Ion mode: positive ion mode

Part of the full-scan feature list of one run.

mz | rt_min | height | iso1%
608.620 | 16.62 | 5.7e1 | -
582.603 | 16.62 | 4.9e1 | -
538.529 | 16.62 | 4.4e1 | -
662.651 | 16.62 | 4.3e1 | -
540.546 | 16.62 | 3.6e1 | -
567.568 | 16.62 | 3.2e1 | -
510.508 | 16.62 | 2.8e1 | -
217.108 | 16.62 | 2.6e1 | -
704.694 | 16.62 | 2.5e1 | -
686.671 | 16.62 | 2.5e1 | -
537.518 | 16.62 | 2.2e1 | -
528.422 | 16.62 | 2.1e1 | -
569.477 | 16.62 | 1.6e1 | -
720.723 | 16.62 | 1.6e1 | -
694.728 | 16.62 | 1.5e1 | -
146.986 | 16.63 | 5.3e1 | -
596.619 | 16.63 | 5.2e1 | -
564.559 | 16.63 | 4.8e1 | -
401.293 | 16.63 | 4.0e1 | -
546.508 | 16.63 | 2.0e1 | -
625.649 | 16.63 | 1.7e1 | -
559.501 | 16.63 | 1.6e1 | -
664.685 | 16.63 | 3.9e1 | -
607.603 | 16.63 | 3.7e1 | -
539.531 | 16.63 | 2.9e1 | -
485.381 | 16.63 | 2.6e1 | -
313.234 | 16.64 | 2.7e1 | -
684.641 | 16.64 | 2.5e1 | -
626.590 | 16.64 | 2.5e1 | -
506.476 | 16.64 | 1.5e1 | -
415.286 | 16.65 | 5.9e1 | -
526.529 | 16.65 | 3.0e1 | -
637.651 | 16.65 | 2.6e1 | -
494.476 | 16.65 | 2.0e1 | -
639.660 | 16.65 | 1.9e1 | -
505.449 | 16.65 | 1.7e1 | -
645.618 | 16.65 | 1.7e1 | -
642.588 | 16.66 | 3.1e1 | -
526.544 | 16.66 | 2.9e1 | -
719.542 | 16.66 | 2.0e1 | -
136.025 | 16.66 | 1.5e1 | -
167.038 | 16.67 | 5.2e1 | -
576.550 | 16.67 | 5.1e1 | -
676.667 | 16.67 | 3.4e1 | -
261.150 | 16.67 | 3.2e1 | -
603.567 | 16.67 | 3.2e1 | -
567.579 | 16.67 | 3.0e1 | -
658.645 | 16.67 | 2.3e1 | -
532.485 | 16.67 | 1.9e1 | -
550.537 | 16.68 | 3.9e1 | -
603.558 | 16.68 | 3.4e1 | -
784.585 | 16.68 | 3.2e1 | -
341.274 | 16.68 | 1.7e1 | -
581.583 | 16.68 | 4.4e1 | -
565.550 | 16.68 | 3.4e1 | -
664.675 | 16.68 | 3.1e1 | -
597.612 | 16.68 | 2.6e1 | -
545.485 | 16.68 | 2.2e1 | -
112.091 | 16.68 | 2.2e1 | -
429.332 | 16.68 | 1.9e1 | -
577.556 | 16.69 | 3.4e1 | -
445.319 | 16.69 | 2.6e1 | -
399.314 | 16.69 | 2.3e1 | -
698.653 | 16.69 | 2.0e1 | -
569.595 | 16.69 | 1.7e1 | -
585.516 | 16.69 | 1.6e1 | -
371.317 | 16.70 | 6.9e1 | -
650.668 | 16.70 | 4.0e1 | -
538.542 | 16.70 | 3.7e1 | -
593.588 | 16.70 | 3.4e1 | -
663.488 | 16.70 | 2.7e1 | -
571.482 | 16.70 | 2.1e1 | -
582.596 | 16.71 | 4.9e1 | -
624.645 | 16.71 | 4.0e1 | -
551.542 | 16.71 | 3.4e1 | -
716.702 | 16.71 | 1.7e1 | -
509.493 | 16.71 | 1.7e1 | -
634.636 | 16.72 | 4.6e1 | -
357.266 | 16.72 | 4.2e1 | -
443.337 | 16.72 | 2.7e1 | -
429.324 | 16.72 | 1.9e1 | -
406.336 | 16.73 | 3.3e1 | -
720.745 | 16.73 | 1.6e1 | -
596.619 | 16.74 | 5.3e1 | -
650.657 | 16.74 | 3.8e1 | -
551.528 | 16.74 | 3.7e1 | -
586.532 | 16.74 | 2.5e1 | -
534.509 | 16.74 | 2.4e1 | -
629.571 | 16.74 | 2.3e1 | -
665.678 | 16.74 | 2.2e1 | -
147.939 | 16.74 | 1.8e1 | -
584.508 | 16.74 | 1.6e1 | -
620.614 | 16.74 | 5.0e1 | -
676.672 | 16.74 | 3.8e1 | -
560.517 | 16.74 | 3.2e1 | -
619.581 | 16.74 | 2.7e1 | -
672.631 | 16.74 | 2.4e1 | -
518.479 | 16.74 | 1.5e1 | -
552.554 | 16.75 | 5.5e1 | -
564.548 | 16.75 | 4.9e1 | -
630.599 | 16.75 | 4.2e1 | -
567.570 | 16.75 | 3.4e1 | -
610.187 | 16.75 | 2.5e1 | -
718.714 | 16.75 | 2.5e1 | -
708.497 | 16.75 | 1.7e1 | -
594.601 | 16.76 | 6.3e1 | -
660.644 | 16.76 | 4.2e1 | -
102.130 | 16.76 | 3.0e1 | -
645.600 | 16.76 | 2.8e1 | -
512.520 | 16.76 | 2.6e1 | -
217.113 | 16.76 | 2.1e1 | -
523.500 | 16.76 | 2.0e1 | -
542.554 | 16.76 | 1.8e1 | -
129.991 | 16.76 | 1.7e1 | -
606.596 | 16.77 | 6.7e1 | -
578.563 | 16.77 | 5.9e1 | -
592.592 | 16.77 | 5.5e1 | -
646.633 | 16.77 | 3.9e1 | -
593.579 | 16.77 | 3.6e1 | -
705.694 | 16.77 | 1.5e1 | -
536.523 | 16.78 | 3.3e1 | -
603.549 | 16.78 | 3.1e1 | -
614.556 | 16.78 | 3.0e1 | -
574.534 | 16.78 | 2.9e1 | -
313.242 | 16.78 | 2.8e1 | -
528.428 | 16.78 | 2.1e1 | -
494.472 | 16.78 | 1.8e1 | -
634.626 | 16.79 | 5.5e1 | -
568.585 | 16.79 | 5.0e1 | -
129.993 | 16.79 | 1.8e1 | -
273.174 | 16.79 | 1.8e1 | -
578.574 | 16.79 | 5.0e1 | -
546.501 | 16.79 | 3.3e1 | -
146.984 | 16.79 | 3.1e1 | -
443.343 | 16.79 | 2.4e1 | -
327.251 | 16.79 | 1.8e1 | -
662.665 | 16.80 | 3.6e1 | -
581.582 | 16.80 | 3.6e1 | -
605.590 | 16.80 | 3.1e1 | -
522.503 | 16.80 | 3.0e1 | -
658.532 | 16.80 | 2.0e1 | -
564.555 | 16.81 | 5.1e1 | -
616.573 | 16.81 | 4.8e1 | -
414.281 | 16.81 | 4.4e1 | -
538.535 | 16.81 | 4.4e1 | -
550.534 | 16.81 | 4.2e1 | -
621.611 | 16.81 | 3.8e1 | -
543.436 | 16.81 | 2.5e1 | -
399.304 | 16.81 | 2.2e1 | -
764.555 | 16.81 | 1.9e1 | -
579.572 | 16.82 | 3.9e1 | -
146.987 | 16.82 | 2.9e1 | -
547.487 | 16.82 | 2.3e1 | -
705.542 | 16.82 | 1.9e1 | -
440.371 | 16.82 | 1.9e1 | -
582.601 | 16.83 | 5.1e1 | -
406.332 | 16.83 | 3.9e1 | -
601.547 | 16.83 | 3.3e1 | -
565.560 | 16.83 | 3.2e1 | -
552.186 | 16.83 | 3.1e1 | -
678.686 | 16.83 | 2.9e1 | -
520.488 | 16.83 | 2.5e1 | -
519.142 | 16.83 | 2.4e1 | -
612.548 | 16.83 | 2.4e1 | -
542.128 | 16.84 | 4.7e1 | -
576.558 | 16.84 | 4.4e1 | -
557.108 | 16.84 | 3.5e1 | -
587.530 | 16.84 | 2.7e1 | -
443.335 | 16.84 | 2.6e1 | -
559.104 | 16.84 | 1.7e1 | -
422.335 | 16.84 | 1.6e1 | -
622.631 | 16.84 | 5.6e1 | -
562.537 | 16.84 | 4.2e1 | -
543.130 | 16.84 | 4.1e1 | -
635.630 | 16.84 | 3.0e1 | -
628.569 | 16.84 | 3.0e1 | -
692.700 | 16.84 | 2.9e1 | -
572.505 | 16.84 | 2.7e1 | -
445.315 | 16.84 | 2.7e1 | -
570.601 | 16.84 | 2.1e1 | -
654.590 | 16.84 | 1.9e1 | -
536.522 | 16.85 | 3.2e1 | -
600.549 | 16.85 | 2.9e1 | -
535.500 | 16.85 | 2.5e1 | -
511.502 | 16.85 | 1.7e1 | -
250.186 | 16.85 | 1.5e1 | -
580.588 | 16.86 | 6.4e1 | -
574.540 | 16.86 | 3.3e1 | -
643.601 | 16.86 | 2.6e1 | -
700.666 | 16.86 | 2.5e1 | -
489.342 | 16.86 | 2.2e1 | -
327.256 | 16.86 | 1.8e1 | -
685.441 | 16.86 | 1.6e1 | -
674.653 | 16.87 | 3.4e1 | -
553.552 | 16.87 | 3.3e1 | -
586.540 | 16.87 | 2.9e1 | -
112.019 | 16.87 | 1.5e1 | -
618.595 | 16.88 | 5.9e1 | -
596.608 | 16.88 | 5.1e1 | -
579.565 | 16.88 | 4.5e1 | -
526.533 | 16.88 | 3.4e1 | -
524.526 | 16.88 | 3.3e1 | -
617.580 | 16.88 | 3.1e1 | -
525.521 | 16.88 | 3.0e1 | -
575.528 | 16.88 | 3.0e1 | -
539.530 | 16.88 | 2.6e1 | -
597.621 | 16.88 | 2.2e1 | -
611.649 | 16.88 | 2.1e1 | -
691.502 | 16.88 | 1.7e1 | -
694.477 | 16.88 | 1.6e1 | -
564.547 | 16.89 | 4.6e1 | -
445.324 | 16.89 | 3.1e1 | -
672.637 | 16.89 | 2.8e1 | -
535.493 | 16.89 | 2.7e1 | -
508.496 | 16.89 | 2.2e1 | -
489.351 | 16.89 | 1.9e1 | -
606.605 | 16.90 | 5.2e1 | -
648.640 | 16.90 | 4.7e1 | -
582.592 | 16.90 | 4.6e1 | -
588.549 | 16.90 | 3.9e1 | -
688.662 | 16.90 | 2.5e1 | -
612.536 | 16.90 | 2.4e1 | -
341.268 | 16.90 | 1.8e1 | -
619.606 | 16.90 | 3.9e1 | -
603.561 | 16.90 | 3.8e1 | -
549.516 | 16.90 | 3.0e1 | -
385.302 | 16.90 | 2.9e1 | -
625.646 | 16.90 | 1.9e1 | -
655.608 | 16.90 | 1.9e1 | -
608.614 | 16.91 | 6.5e1 | 55
566.571 | 16.91 | 5.4e1 | -
401.301 | 16.91 | 3.8e1 | -
674.670 | 16.91 | 3.3e1 | -
651.666 | 16.91 | 2.6e1 | -
561.513 | 16.91 | 2.6e1 | -
699.624 | 16.91 | 2.2e1 | -
751.537 | 16.91 | 1.9e1 | -
632.611 | 16.92 | 6.6e1 | -
594.596 | 16.92 | 6.0e1 | -
578.568 | 16.92 | 5.0e1 | -
538.536 | 16.92 | 4.7e1 | 46
554.561 | 16.92 | 4.6e1 | -
510.507 | 16.92 | 2.7e1 | -
763.549 | 16.92 | 1.7e1 | -
596.613 | 16.93 | 5.5e1 | -
624.639 | 16.93 | 4.9e1 | -
644.614 | 16.93 | 4.2e1 | -
591.560 | 16.93 | 3.9e1 | -
619.591 | 16.93 | 3.8e1 | -
623.633 | 16.93 | 3.2e1 | -
647.623 | 16.93 | 2.6e1 | -
643.592 | 16.93 | 2.4e1 | -
583.594 | 16.93 | 2.4e1 | -
583.492 | 16.93 | 2.0e1 | -
650.656 | 16.94 | 5.1e1 | -
568.582 | 16.94 | 5.1e1 | -
642.598 | 16.94 | 3.7e1 | -
595.591 | 16.94 | 3.5e1 | -
690.693 | 16.94 | 3.4e1 | -
217.111 | 16.94 | 3.2e1 | -
629.575 | 16.94 | 2.9e1 | -
587.537 | 16.94 | 2.7e1 | -
684.653 | 16.94 | 2.5e1 | -
102.127 | 16.94 | 2.5e1 | -
371.296 | 16.94 | 2.1e1 | -
498.508 | 16.94 | 1.6e1 | -
592.582 | 16.95 | 6.0e1 | -
540.560 | 16.95 | 3.3e1 | -
573.502 | 16.95 | 2.9e1 | -
473.348 | 16.95 | 2.4e1 | -
313.234 | 16.95 | 2.4e1 | -
654.611 | 16.95 | 2.4e1 | -
484.387 | 16.95 | 2.1e1 | -
520.499 | 16.95 | 2.0e1 | -
112.093 | 16.95 | 1.9e1 | -
569.595 | 16.95 | 1.5e1 | -
566.562 | 16.95 | 4.4e1 | -
633.605 | 16.95 | 3.5e1 | -
658.621 | 16.95 | 3.2e1 | -
605.589 | 16.95 | 3.1e1 | -
512.513 | 16.95 | 2.5e1 | -
668.653 | 16.95 | 2.4e1 | -
673.646 | 16.95 | 2.2e1 | -
103.960 | 16.95 | 2.2e1 | -
616.589 | 16.96 | 4.1e1 | -
624.658 | 16.96 | 3.3e1 | -
692.708 | 16.96 | 2.2e1 | -
554.581 | 16.97 | 2.6e1 | -
146.984 | 16.97 | 2.5e1 | -
721.596 | 16.97 | 2.3e1 | -
492.447 | 16.97 | 1.9e1 | -
527.539 | 16.97 | 1.6e1 | -
341.374 | 16.98 | 3.2e1 | -
585.506 | 16.98 | 2.2e1 | -
679.580 | 16.99 | 3.2e1 | -
209.162 | 16.99 | 3.2e1 | -
361.333 | 16.99 | 2.6e1 | -
392.315 | 17.00 | 5.5e1 | -
211.176 | 17.00 | 4.5e1 | -
268.268 | 17.00 | 3.9e1 | -
212.203 | 17.00 | 3.8e1 | -
340.781 | 17.00 | 3.2e1 | -
173.136 | 17.00 | 2.8e1 | -
354.344 | 17.00 | 2.3e1 | -
951.569 | 17.00 | 1.7e1 | -
650.664 | 17.01 | 6.7e1 | -
254.252 | 17.01 | 5.0e1 | -
249.176 | 17.01 | 4.4e1 | -
336.330 | 17.01 | 4.2e1 | -
431.331 | 17.01 | 2.6e1 | -
193.162 | 17.01 | 6.0e1 | -
175.151 | 17.01 | 5.1e1 | -
198.190 | 17.01 | 4.0e1 | -
248.169 | 17.01 | 2.2e1 | -
208.173 | 17.01 | 1.9e1 | -
639.540 | 17.01 | 1.6e1 | -
229.206 | 17.02 | 4.8e1 | -
679.687 | 17.02 | 3.7e1 | -
390.303 | 17.02 | 3.3e1 | -
635.617 | 17.02 | 2.8e1 | -
545.478 | 17.02 | 2.4e1 | -
657.608 | 17.02 | 1.9e1 | -
685.453 | 17.03 | 5.1e1 | -
559.490 | 17.03 | 2.9e1 | -
643.589 | 17.03 | 2.6e1 | -
703.552 | 17.03 | 2.5e1 | -
557.478 | 17.03 | 2.3e1 | -
648.649 | 17.04 | 5.4e1 | -
615.540 | 17.04 | 4.1e1 | -
510.501 | 17.04 | 2.9e1 | -
533.485 | 17.04 | 2.6e1 | -
656.617 | 17.04 | 2.6e1 | -
489.355 | 17.04 | 2.0e1 | -
975.585 | 17.04 | 1.5e1 | -
112.087 | 17.04 | 1.5e1 | -
602.568 | 17.05 | 4.5e1 | -
658.629 | 17.05 | 4.2e1 | -
653.588 | 17.05 | 2.4e1 | -
681.725 | 17.05 | 1.9e1 | -
595.490 | 17.05 | 1.6e1 | -
637.659 | 17.06 | 4.4e1 | -
588.541 | 17.06 | 4.4e1 | -
617.575 | 17.06 | 4.0e1 | -
792.605 | 17.06 | 2.9e1 | -
600.562 | 17.06 | 2.6e1 | -
893.511 | 17.06 | 2.5e1 | -
494.474 | 17.06 | 1.8e1 | -
661.506 | 17.06 | 1.8e1 | -
632.610 | 17.06 | 5.4e1 | -
182.193 | 17.06 | 4.9e1 | -
487.377 | 17.06 | 3.2e1 | -
716.709 | 17.06 | 2.8e1 | -
934.520 | 17.06 | 1.8e1 | -
694.747 | 17.06 | 1.8e1 | -
582.601 | 17.07 | 5.0e1 | -
603.559 | 17.07 | 4.8e1 | -
586.525 | 17.07 | 4.2e1 | -
574.527 | 17.07 | 4.1e1 | -
706.714 | 17.07 | 3.5e1 | -
520.484 | 17.07 | 3.4e1 | -
561.520 | 17.07 | 3.3e1 | -
689.678 | 17.07 | 2.3e1 | -
322.318 | 17.07 | 2.0e1 | -
393.306 | 17.07 | 2.0e1 | -
419.326 | 17.08 | 5.1e1 | -
554.570 | 17.08 | 4.9e1 | -
551.535 | 17.08 | 3.9e1 | -
553.551 | 17.08 | 3.9e1 | -
686.661 | 17.08 | 3.7e1 | -
651.655 | 17.08 | 3.1e1 | -
535.504 | 17.08 | 3.0e1 | -
525.523 | 17.08 | 2.9e1 | -
705.549 | 17.08 | 2.8e1 | -
371.284 | 17.08 | 2.3e1 | -
583.501 | 17.08 | 1.6e1 | -
653.697 | 17.08 | 1.6e1 | -
624.646 | 17.09 | 5.2e1 | -
577.542 | 17.09 | 5.1e1 | -
524.517 | 17.09 | 4.5e1 | -
663.663 | 17.09 | 3.7e1 | -
539.530 | 17.09 | 3.1e1 | -
217.108 | 17.09 | 3.1e1 | -
555.564 | 17.09 | 3.0e1 | -
556.594 | 17.09 | 2.7e1 | -
265.967 | 17.09 | 1.9e1 | -
560.524 | 17.10 | 4.5e1 | -
494.465 | 17.10 | 2.3e1 | -
611.649 | 17.10 | 2.2e1 | -
380.344 | 17.10 | 1.6e1 | -
562.539 | 17.11 | 5.2e1 | -
548.520 | 17.11 | 5.0e1 | -
595.593 | 17.11 | 5.0e1 | -
644.612 | 17.11 | 4.8e1 | -
577.551 | 17.11 | 4.5e1 | -
575.516 | 17.11 | 4.4e1 | -
633.607 | 17.11 | 4.2e1 | -
654.610 | 17.11 | 4.1e1 | -
657.619 | 17.11 | 3.6e1 | -
584.606 | 17.11 | 3.0e1 | -
571.499 | 17.11 | 2.9e1 | -
